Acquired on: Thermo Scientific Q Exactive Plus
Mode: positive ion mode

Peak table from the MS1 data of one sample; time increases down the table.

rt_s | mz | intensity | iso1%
712 | 584.7909 | 9.6e5 | 70
712 | 606.8041 | 9.4e5 | 72
712 | 385.3425 | 9.1e5 | -
712 | 576.2779 | 7.5e5 | 56
712 | 395.2642 | 7.4e5 | -
712 | 430.3164 | 6.6e5 | -
712 | 518.7516 | 6.4e5 | 53
712 | 496.7386 | 6.3e5 | 59
712 | 637.3304 | 2.8e6 | 65
712 | 659.3434 | 2.3e6 | 65
712 | 681.3566 | 2.0e6 | 74
712 | 272.1769 | 1.4e6 | -
712 | 575.3726 | 9.8e5 | -
712 | 628.8172 | 8.3e5 | 61
712 | 598.2906 | 7.4e5 | 58
712 | 650.8305 | 7.3e5 | -
712 | 558.3463 | 6.7e5 | 35
712 | 672.8433 | 6.1e5 | -
713 | 725.3821 | 1.7e6 | 69
713 | 703.3694 | 1.6e6 | 66
713 | 747.3952 | 1.3e6 | 79
713 | 769.4078 | 1.2e6 | 80
713 | 556.2679 | 6.0e5 | 65
713 | 512.2414 | 5.8e5 | -
713 | 694.8568 | 5.3e5 | -
713 | 716.8695 | 5.3e5 | -
714 | 318.3004 | 4.3e6 | -
714 | 362.3265 | 3.0e6 | -
714 | 791.4216 | 9.6e5 | 103
714 | 578.2808 | 7.7e5 | 58
714 | 813.4335 | 7.6e5 | 83
714 | 534.2543 | 6.4e5 | 47
714 | 600.2936 | 6.4e5 | 66
714 | 406.3528 | 6.4e5 | -
714 | 835.4476 | 6.0e5 | -
714 | 555.3106 | 5.6e5 | -
715 | 636.3517 | 1.1e6 | 99
715 | 651.0286 | 9.4e5 | 110
715 | 592.3260 | 9.1e5 | 107
715 | 621.6784 | 8.9e5 | 99
715 | 504.2749 | 6.4e5 | -
715 | 250.1779 | 6.3e5 | -
715 | 709.7300 | 6.1e5 | 134
715 | 754.0903 | 5.9e5 | -
715 | 679.8914 | 5.5e5 | -
715 | 200.9957 | 5.2e5 | -
716 | 577.6518 | 1.2e6 | 56
716 | 483.3524 | 1.2e6 | 26
716 | 591.3458 | 1.1e6 | -
716 | 562.9770 | 1.1e6 | 64
716 | 607.0025 | 1.0e6 | 100
716 | 665.7043 | 9.1e5 | 96
716 | 680.3783 | 8.9e5 | 85
716 | 695.0549 | 8.4e5 | 84
716 | 658.1290 | 7.9e5 | -
716 | 622.3073 | 7.8e5 | 64
716 | 647.3735 | 7.8e5 | -
716 | 548.2997 | 7.2e5 | -
716 | 647.1220 | 6.8e5 | -
716 | 739.4159 | 6.8e5 | -
716 | 635.8646 | 6.7e5 | -
716 | 595.6523 | 6.3e5 | -
716 | 669.3872 | 6.2e5 | -
716 | 614.1033 | 6.2e5 | -
716 | 688.3453 | 6.1e5 | 68
716 | 636.1166 | 6.0e5 | -
716 | 666.3325 | 6.0e5 | 60
716 | 601.3300 | 6.0e5 | -
716 | 644.3193 | 5.8e5 | 55
716 | 680.1419 | 5.7e5 | -
716 | 613.8507 | 5.6e5 | -
716 | 645.3551 | 5.5e5 | -
716 | 691.4002 | 5.5e5 | -
716 | 724.4073 | 5.4e5 | 125
716 | 581.3315 | 5.3e5 | -
716 | 624.8588 | 5.2e5 | 87
716 | 99.0135 | 7.1e5 | -
717 | 611.6614 | 8.2e5 | 100
718 | 500.3790 | 4.3e6 | -
718 | 685.0387 | 1.1e6 | -
718 | 632.4577 | 1.0e6 | -
718 | 641.3467 | 9.8e5 | -
718 | 655.6876 | 9.2e5 | -
718 | 650.8687 | 8.8e5 | -
718 | 514.3580 | 8.4e5 | -
718 | 490.2827 | 8.3e5 | -
718 | 626.3360 | 8.0e5 | -
718 | 625.1094 | 7.3e5 | -
719 | 97.4243 | 4.4e6 | -
719 | 382.2041 | 2.2e6 | -
719 | 296.2562 | 1.6e6 | -
719 | 568.2019 | 1.5e6 | -
719 | 198.2212 | 1.5e6 | -
719 | 374.1985 | 9.9e5 | -
719 | 505.3338 | 9.6e5 | -
719 | 553.2955 | 9.2e5 | -
719 | 682.3928 | 8.8e5 | -
719 | 713.4156 | 6.2e5 | -
719 | 392.3153 | 1.0e6 | -
719 | 676.4826 | 8.7e5 | -
